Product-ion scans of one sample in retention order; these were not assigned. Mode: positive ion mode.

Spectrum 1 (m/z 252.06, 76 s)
119.0494[8]
145.0284[6]
147.0440[13]
148.0473[3]
149.0598[6]
162.0309[5]
163.0391[4]
173.0234[8]
175.0390[20]
176.0425[5]
177.0546[38]
178.0579[8]
190.0260[8]
191.0337[28]
192.0382[8]
205.0495[100]
206.0530[30]
218.0208[4]
219.0287[36]
220.0321[10]
233.0444[63]
234.0477[20]

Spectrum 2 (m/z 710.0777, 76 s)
63.9721[8]
209.0439[7]
221.0447[16]
233.0450[6]
263.0553[6]
263.9706[6]
266.9590[9]
279.9653[11]
280.9735[5]
281.9818[16]
282.9886[6]
287.9711[11]
303.9660[9]
306.9546[7]
307.9617[11]
315.9659[10]
319.9611[5]
321.9770[89]
322.9847[100]
333.9768[38]
334.9844[53]
339.9884[11]
352.9952[7]
363.9874[6]
364.9966[5]
400.0091[16]
401.0173[9]
418.0198[54]

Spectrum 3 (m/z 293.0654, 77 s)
85.0289[44]
159.0441[93]
176.0470[17]
177.0546[16]
179.0342[14]
187.0389[81]
191.0341[24]
191.0701[23]
193.0496[49]
195.0287[39]
204.0422[28]
205.0495[37]
209.0444[15]
215.0338[77]
216.0412[24]
217.0499[26]
219.0652[100]
221.0445[78]
229.0493[15]
232.0368[19]
233.0447[31]
243.0288[17]
247.0601[100]
257.0454[14]
260.0311[19]
263.0550[58]
275.0551[50]
293.0660[34]

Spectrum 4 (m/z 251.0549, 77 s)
119.0494[7]
145.0285[3]
147.0442[11]
149.0598[5]
162.0310[3]
173.0235[8]
175.0392[19]
177.0547[35]
190.0261[7]
191.0340[25]
192.0410[3]
205.0497[100]
206.0533[8]
218.0207[3]
219.0289[33]
233.0447[68]
234.0479[4]

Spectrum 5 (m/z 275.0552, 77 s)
55.0187[7]
131.0493[19]
159.0442[100]
160.0479[5]
171.0442[7]
176.0471[14]
177.0546[15]
179.0341[19]
187.0391[85]
188.0434[7]
191.0703[23]
199.0388[8]
201.0547[6]
204.0419[33]
205.0497[49]
207.0288[9]
215.0340[44]
216.0417[22]
218.0210[8]
219.0654[84]
229.0496[25]
232.0368[27]
233.0445[54]
243.0290[9]
247.0602[49]
257.0446[17]
260.0316[55]
275.0550[56]

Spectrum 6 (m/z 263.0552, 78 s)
55.0186[7]
119.0495[6]
147.0442[20]
153.0548[7]
159.0443[4]
161.0597[8]
174.0312[6]
175.0391[38]
178.0260[5]
179.0703[7]
180.0053[9]
189.0547[15]
191.0340[6]
192.0419[9]
193.0497[10]
195.0290[100]
196.0326[5]
199.0396[5]
202.0261[11]
203.0341[7]
207.0653[16]
217.0497[29]
220.0365[11]
227.0341[14]
230.0212[19]
235.0604[16]
245.0446[43]
263.0552[11]

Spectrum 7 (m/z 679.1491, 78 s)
193.1925[5]
215.8210[5]
285.1134[5]
291.0337[5]
309.0457[28]
321.0448[5]
351.0686[100]
352.0705[5]
630.2023[5]

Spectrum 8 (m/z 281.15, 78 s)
55.0186[1]
97.0290[1]
147.0440[4]
153.0546[2]
165.0540[1]
175.0389[12]
179.0342[5]
179.0706[3]
192.0418[2]
193.0496[7]
195.0290[2]
197.0446[20]
198.0480[1]
203.0344[1]
205.0497[2]
207.0652[9]
208.0681[1]
209.0459[1]
217.0495[3]
219.0655[1]
220.0363[2]
221.0446[2]
227.0342[2]
230.0210[1]
235.0606[10]
245.0446[6]
263.0548[6]
281.1472[100]

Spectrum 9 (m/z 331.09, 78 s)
85.0289[33]
160.0475[31]
176.0421[24]
177.0186[25]
178.0217[40]
181.0496[84]
182.0529[100]
188.0421[23]
191.0337[35]
192.0374[65]
193.0513[22]
194.0530[36]
195.0283[36]
196.0325[50]
197.0467[23]
198.0479[43]
205.0488[39]
206.0529[63]
210.0477[40]
219.0660[23]
220.0685[69]
222.0480[62]
233.0439[29]
234.0476[82]
246.0477[44]
248.0632[53]
264.0582[54]
276.0589[27]

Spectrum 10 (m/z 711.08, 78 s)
209.0448[8]
221.0448[10]
233.0449[5]
264.9785[6]
266.9587[7]
279.9669[5]
280.9725[5]
281.9807[7]
282.9896[8]
287.9709[4]
307.9611[12]
315.9668[4]
319.9605[7]
321.9771[34]
322.9845[100]
323.9881[12]
333.9769[16]
334.9845[48]
335.9880[8]
339.9884[6]
340.9936[6]
352.9950[7]
364.9955[5]
400.0099[6]
401.0149[5]
418.0196[20]
419.0229[5]
455.9759[5]

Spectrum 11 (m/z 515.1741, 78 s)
275.0748[1]
383.1317[18]
384.1350[1]
411.1236[1]
500.1478[1]
515.1743[100]

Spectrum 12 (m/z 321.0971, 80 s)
133.0289[3]
135.0441[7]
139.0389[52]
153.0546[100]
154.0579[5]
163.0388[15]
183.0654[4]
209.0806[8]

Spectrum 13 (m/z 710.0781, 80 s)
64.0553[4]
64.0588[22]
209.0451[8]
221.0442[17]
266.9580[9]
279.9669[10]
280.9745[7]
281.9818[11]
287.9724[8]
293.9809[4]
303.9660[9]
306.9531[7]
307.9614[10]
308.9674[3]
315.9659[10]
318.9548[4]
319.9604[8]
320.9908[6]
321.9766[71]
322.9845[100]
333.9767[31]
334.9843[50]
339.9870[7]
340.9949[3]
352.9954[3]
400.0089[10]
401.0139[4]
418.0192[55]

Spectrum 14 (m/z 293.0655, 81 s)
85.0288[41]
159.0439[93]
176.0467[17]
177.0185[15]
179.0344[14]
187.0391[78]
191.0343[24]
191.0702[26]
193.0495[55]
195.0289[36]
203.0338[15]
204.0414[23]
205.0494[44]
215.0339[76]
216.0408[25]
217.0493[25]
219.0652[100]
221.0444[85]
229.0497[18]
232.0360[19]
233.0443[33]
243.0283[21]
245.0444[16]
247.0600[88]
257.0445[15]
263.0549[52]
275.0549[44]
293.0655[31]

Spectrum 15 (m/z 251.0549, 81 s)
119.0493[7]
145.0286[5]
147.0442[14]
149.0599[6]
162.0309[4]
173.0232[8]
175.0389[18]
177.0545[34]
190.0260[7]
191.0338[26]
192.0407[4]
205.0495[100]
206.0531[9]
219.0287[36]
233.0444[70]
234.0475[5]
251.0547[3]

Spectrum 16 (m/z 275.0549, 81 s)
55.0186[8]
131.0492[21]
159.0440[100]
171.0443[8]
176.0464[16]
177.0546[12]
179.0340[16]
187.0389[78]
188.0437[8]
191.0701[25]
199.0388[7]
201.0547[7]
204.0417[33]
205.0494[55]
207.0286[9]
215.0338[46]
216.0410[21]
219.0651[80]
220.0687[6]
229.0493[18]
232.0365[29]
233.0443[52]
243.0285[11]
247.0600[49]
257.0446[17]
260.0315[73]
261.0348[6]
275.0548[65]

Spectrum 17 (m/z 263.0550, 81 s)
55.0186[8]
79.0218[6]
119.0493[6]
147.0439[19]
153.0545[7]
159.0441[5]
161.0599[7]
174.0315[5]
175.0389[34]
179.0701[6]
180.0054[7]
189.0545[14]
191.0338[5]
192.0416[9]
193.0493[10]
195.0288[100]
196.0321[6]
199.0388[5]
202.0262[12]
203.0339[7]
207.0652[15]
217.0495[28]
220.0366[10]
227.0340[14]
230.0208[19]
235.0598[17]
245.0443[37]
263.0547[11]

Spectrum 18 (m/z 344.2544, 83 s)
89.0600[4]
96.0811[5]
114.0915[100]
115.0949[3]
131.1179[19]
227.1752[35]
228.1593[10]
244.2018[12]
326.2437[13]
327.2260[11]

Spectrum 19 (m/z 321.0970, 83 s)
64.9392[3]
139.0388[55]
153.0545[100]
154.0577[7]
163.0386[12]
177.0547[7]
209.0805[7]

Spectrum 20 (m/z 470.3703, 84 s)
69.0705[3]
96.0812[22]
113.1075[7]
114.0915[100]
115.0948[4]
131.1179[20]
209.1648[48]
210.1686[3]
226.1912[20]
227.1753[81]
228.1594[13]
228.1794[6]
244.2018[46]
245.2051[5]
322.2488[35]
323.2562[3]
339.2754[13]
340.2590[44]
341.2618[5]
357.2859[50]
358.2903[7]
435.3336[5]
452.3594[19]
453.3437[24]
454.3446[4]
470.3700[45]

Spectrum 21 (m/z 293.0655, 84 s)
85.0289[40]
159.0440[80]
171.0442[13]
177.0184[14]
179.0332[14]
187.0388[73]
191.0339[25]
191.0703[24]
193.0494[44]
195.0285[36]
203.0339[14]
204.0416[18]
205.0493[36]
215.0337[66]
216.0407[23]
217.0491[28]
219.0651[100]
221.0443[86]
229.0493[20]
232.0363[21]
233.0441[25]
243.0284[17]
245.0454[14]
247.0599[91]
257.0444[13]
263.0549[51]
275.0548[41]
293.0654[26]

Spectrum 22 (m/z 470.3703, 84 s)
69.0701[3]
96.0811[25]
113.1076[9]
114.0915[100]
115.0949[10]
131.1179[19]
209.1648[39]
210.1682[9]
226.1912[20]
227.1752[75]
228.1591[12]
228.1790[18]
244.2018[40]
245.2054[11]
322.2484[27]
323.2527[10]
339.2752[11]
340.2580[33]
341.2636[13]
357.2859[38]
358.2890[19]
435.3336[4]
452.3595[14]
453.3463[18]
454.3468[11]
470.3700[30]

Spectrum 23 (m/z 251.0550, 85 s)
119.0491[7]
145.0283[4]
147.0439[13]
149.0598[6]
162.0305[4]
173.0233[8]
175.0388[20]
177.0545[34]
190.0261[5]
191.0337[27]
192.0416[4]
205.0495[100]
206.0531[8]
218.0205[3]
219.0286[34]
220.0326[4]
233.0443[69]
234.0478[4]

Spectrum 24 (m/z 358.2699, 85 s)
96.0811[13]
113.1075[4]
114.0915[100]
131.1180[4]
132.1019[14]
209.1646[16]
227.1752[39]
228.1592[76]
229.1626[5]
245.1856[39]
322.2489[6]
340.2593[16]
341.2423[20]
358.2697[23]

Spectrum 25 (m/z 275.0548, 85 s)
55.0185[10]
105.9175[8]
131.0489[20]
151.9590[11]
159.0441[100]
176.0467[14]
177.0548[10]
179.0337[18]
187.0390[79]
191.0703[22]
195.9489[9]
204.0416[36]
205.0495[51]
207.0295[9]
215.0339[44]
216.0411[21]
218.0221[7]
219.0652[89]
229.0492[20]
231.0295[8]
232.0364[32]
233.0442[56]
243.0292[12]
247.0601[54]
257.0444[16]
260.0315[91]
261.0345[8]
275.0551[78]

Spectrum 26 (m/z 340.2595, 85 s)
65.0853[5]
69.0704[16]
79.0544[3]
96.0811[79]
97.0647[4]
113.1076[30]
114.0915[100]
115.0752[4]
208.1799[3]
209.1648[100]
210.1678[9]
226.1915[13]
227.1752[53]
228.1581[11]
228.1785[5]
322.2487[30]
323.2497[4]
340.2576[59]

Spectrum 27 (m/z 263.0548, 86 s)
55.0184[6]
79.0216[9]
119.0493[6]
147.0439[24]
153.0545[6]
159.0440[5]
161.0596[9]
174.0311[8]
175.0389[39]
180.0050[8]
189.0544[14]
192.0414[9]
193.0496[10]
195.0287[100]
196.0317[7]
199.0385[7]
202.0260[9]
203.0334[6]
204.0413[4]
207.0652[14]
217.0493[26]
220.0368[11]
227.0337[14]
230.0207[19]
235.0598[18]
245.0442[41]
248.0314[6]
263.0546[8]

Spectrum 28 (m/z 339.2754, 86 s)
65.0049[1]
69.0702[1]
96.0811[10]
113.1076[3]
114.0915[27]
131.1180[2]
209.1648[6]
226.1910[4]
227.1751[13]
322.2467[1]
339.2753[100]

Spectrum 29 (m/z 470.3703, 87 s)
96.0811[22]
113.1076[7]
114.0915[100]
131.1178[20]
209.1646[48]
226.1911[23]
227.1750[87]
228.1595[15]
228.1791[6]
244.2018[50]
322.2485[38]
323.2523[5]
339.2757[11]
340.2589[40]
357.2858[54]
358.2890[7]
435.3339[5]
452.3593[22]
453.3435[28]
454.3470[6]
470.3700[53]

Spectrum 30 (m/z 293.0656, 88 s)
85.0288[50]
159.0440[84]
177.0181[19]
177.0543[13]
187.0389[87]
191.0331[23]
191.0703[29]
193.0494[50]
195.0284[39]
204.0419[30]
205.0491[37]
209.0437[21]
215.0340[74]
216.0418[28]
217.0493[22]
219.0650[96]
221.0445[79]
229.0491[24]
232.0368[16]
233.0444[30]
243.0278[22]
245.0442[14]
247.0598[100]
257.0443[18]
260.0315[19]
263.0551[51]
275.0545[46]
293.0656[31]

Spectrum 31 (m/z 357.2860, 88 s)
96.0810[14]
113.1074[5]
114.0915[100]
131.1179[31]
209.1644[25]
226.1913[6]
227.1750[94]
228.1593[13]
228.1792[5]
244.2017[53]
245.1856[5]
322.2483[12]
339.2748[12]
340.2585[30]
357.2854[44]

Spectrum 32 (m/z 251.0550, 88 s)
119.0492[6]
145.0283[5]
147.0439[11]
149.0598[5]
162.0305[3]
173.0234[9]
175.0386[21]
177.0544[33]
190.0258[7]
191.0338[26]
192.0409[3]
205.0494[100]
206.0527[8]
218.0204[4]
219.0286[36]
233.0442[75]
234.0477[4]
251.0547[4]

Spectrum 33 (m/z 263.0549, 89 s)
55.0184[7]
79.0216[10]
119.0491[7]
147.0437[23]
153.0541[7]
157.0281[6]
159.0438[4]
161.0593[7]
174.0310[6]
175.0389[37]
179.0698[4]
180.0052[8]
189.0544[11]
192.0410[10]
193.0489[8]
195.0286[100]
196.0324[4]
199.0389[3]
202.0265[14]
203.0328[6]
207.0655[13]
217.0493[26]
220.0362[12]
227.0331[16]
230.0206[17]
235.0600[17]
245.0439[41]
263.0545[11]

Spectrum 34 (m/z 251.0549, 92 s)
119.0489[9]
145.0284[6]
147.0441[11]
149.0595[5]
173.0232[8]
175.0386[17]
177.0545[35]
190.0258[6]
191.0336[28]
205.0493[100]
206.0536[7]
219.0284[33]
233.0443[66]
234.0472[8]

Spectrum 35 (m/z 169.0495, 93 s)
81.0340[5]
109.0286[27]
126.0312[18]
141.0545[100]
142.0578[4]
154.0258[3]
169.0494[36]

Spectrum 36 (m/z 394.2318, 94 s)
266.1835[30]
267.1868[1]
377.2035[1]
394.2311[100]

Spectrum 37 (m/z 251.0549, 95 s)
119.0491[5]
145.0282[5]
147.0440[13]
149.0599[5]
163.0385[3]
173.0230[7]
175.0387[17]
177.0543[33]
190.0259[6]
191.0336[29]
192.0405[4]
205.0494[100]
206.0532[8]
218.0203[3]
219.0286[32]
233.0442[63]
234.0477[5]

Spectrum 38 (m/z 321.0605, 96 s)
139.0390[16]
153.0544[20]
159.0442[12]
176.0469[12]
179.0339[21]
187.0389[16]
189.0187[12]
199.0391[11]
204.0416[32]
205.0494[24]
215.0335[16]
216.0413[5]
219.0649[29]
229.0498[19]
231.0289[15]
232.0368[16]
233.0442[100]
234.0478[6]
243.0285[37]
245.0441[14]
247.0599[65]
257.0432[18]
260.0312[5]
261.0380[5]
266.9581[11]
275.0549[92]
276.0580[9]
321.0602[31]

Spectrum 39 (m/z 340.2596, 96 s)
69.0704[7]
96.0811[37]
113.1075[19]
114.0915[47]
209.1647[100]
210.1682[7]
226.1912[14]
227.1751[37]
228.1583[4]
228.1787[3]
322.2488[71]
323.2535[8]
340.2591[44]

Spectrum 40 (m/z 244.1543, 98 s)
85.0652[72]
113.0599[44]
114.0915[100]
115.0947[3]
132.1019[18]

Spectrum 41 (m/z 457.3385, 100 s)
96.0811[11]
113.1075[3]
114.0914[100]
115.0948[5]
131.1178[13]
195.1489[4]
209.1650[9]
226.1912[6]
227.1750[45]
228.1590[19]
244.2017[17]
327.2262[8]
339.2747[4]
340.2593[15]
341.2394[5]
357.2852[9]
439.3273[14]
440.3119[10]

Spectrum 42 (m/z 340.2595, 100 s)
69.0704[15]
79.0545[4]
96.0810[77]
97.0651[5]
113.1075[32]
114.0914[87]
115.0754[5]
209.1646[100]
210.1679[8]
226.1907[13]
227.1751[49]
228.1593[10]
228.1789[3]
322.2485[29]
340.2590[65]

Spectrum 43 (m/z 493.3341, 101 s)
63.8920[14]
139.0495[1]
163.1383[1]
233.9816[1]
236.0896[1]
267.8319[1]
338.3271[1]
379.2667[9]
380.2523[2]
477.1962[1]
493.3372[100]

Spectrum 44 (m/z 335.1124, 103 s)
139.0388[62]
163.0383[5]
167.0701[100]
168.0735[4]
177.0545[12]

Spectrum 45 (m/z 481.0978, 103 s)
153.0181[100]
175.0385[4]
191.0340[15]
195.0287[12]
197.0444[12]
205.0492[4]
209.0436[4]
219.0653[4]
223.0601[4]
233.0440[25]
235.0597[7]
245.0440[13]
247.0600[4]
251.0550[8]
263.0569[16]
275.0540[3]

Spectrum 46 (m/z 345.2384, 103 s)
63.9079[7]
69.0703[3]
96.0811[7]
114.0914[100]
115.0756[3]
132.1019[14]
137.0595[7]
227.1753[6]
228.1591[57]
245.1858[14]
327.2271[19]

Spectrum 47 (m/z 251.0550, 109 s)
119.0493[7]
145.0284[5]
147.0441[13]
149.0597[5]
162.0311[3]
163.0387[3]
173.0233[8]
175.0389[21]
177.0546[38]
190.0262[6]
191.0338[30]
192.0405[4]
205.0495[100]
206.0533[8]
218.0211[3]
219.0287[36]
233.0444[68]
234.0478[5]

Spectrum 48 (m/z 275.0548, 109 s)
55.0185[20]
131.0491[14]
159.0439[53]
171.0439[31]
176.0467[14]
177.0547[16]
179.0338[13]
187.0389[46]
188.0464[13]
191.0701[19]
199.0388[63]
201.0538[22]
204.0417[25]
205.0495[33]
207.0287[23]
215.0338[63]
216.0413[39]
217.0486[9]
219.0650[64]
229.0494[98]
230.0559[20]
232.0364[38]
233.0441[32]
243.0287[59]
247.0599[71]
257.0443[79]
260.0314[79]
275.0547[100]

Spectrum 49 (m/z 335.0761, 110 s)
159.0438[7]
167.0337[8]
176.0465[10]
179.0337[16]
187.0388[17]
189.0181[10]
190.0260[6]
199.0388[31]
204.0415[26]
205.0494[25]
215.0337[17]
215.1277[10]
216.0413[14]
217.0134[7]
219.0652[13]
229.0493[17]
231.0286[31]
232.0355[6]
233.0442[74]
243.0284[11]
247.0599[52]
257.0441[31]
261.0390[8]
275.0547[100]
276.0580[8]
289.0703[25]
293.0654[8]
335.0760[23]

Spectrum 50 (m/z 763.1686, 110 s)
64.0162[73]
86.0047[5]
105.1353[5]
123.9009[5]
224.9330[5]
291.0316[6]
295.0300[6]
309.0451[37]
321.0446[6]
333.0450[9]
393.0786[100]

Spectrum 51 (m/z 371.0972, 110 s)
85.0289[61]
103.0393[31]
133.0283[20]
159.0439[17]
175.0394[22]
177.0181[48]
177.0548[17]
181.0496[62]
187.0388[19]
191.0337[47]
193.0494[16]
197.0443[39]
199.0391[17]
205.0495[94]
209.0445[43]
215.0341[30]
219.0297[23]
219.0649[48]
221.0442[38]
233.0445[100]
243.0284[33]
247.0601[84]
251.0550[18]
257.0441[18]
260.0315[19]
263.0548[25]
275.0548[72]
293.0652[24]

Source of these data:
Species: Euphorbiaceae
MS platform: Q-Exactive Plus
Preparation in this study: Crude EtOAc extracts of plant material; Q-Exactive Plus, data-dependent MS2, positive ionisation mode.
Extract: ethyl acetate
Setting: New Caledonia
Material: plant crude extract
Method: Q-Exactive Plus, ddMS2, positive mode
Data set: New Caledonian Euphorbiaceae part1
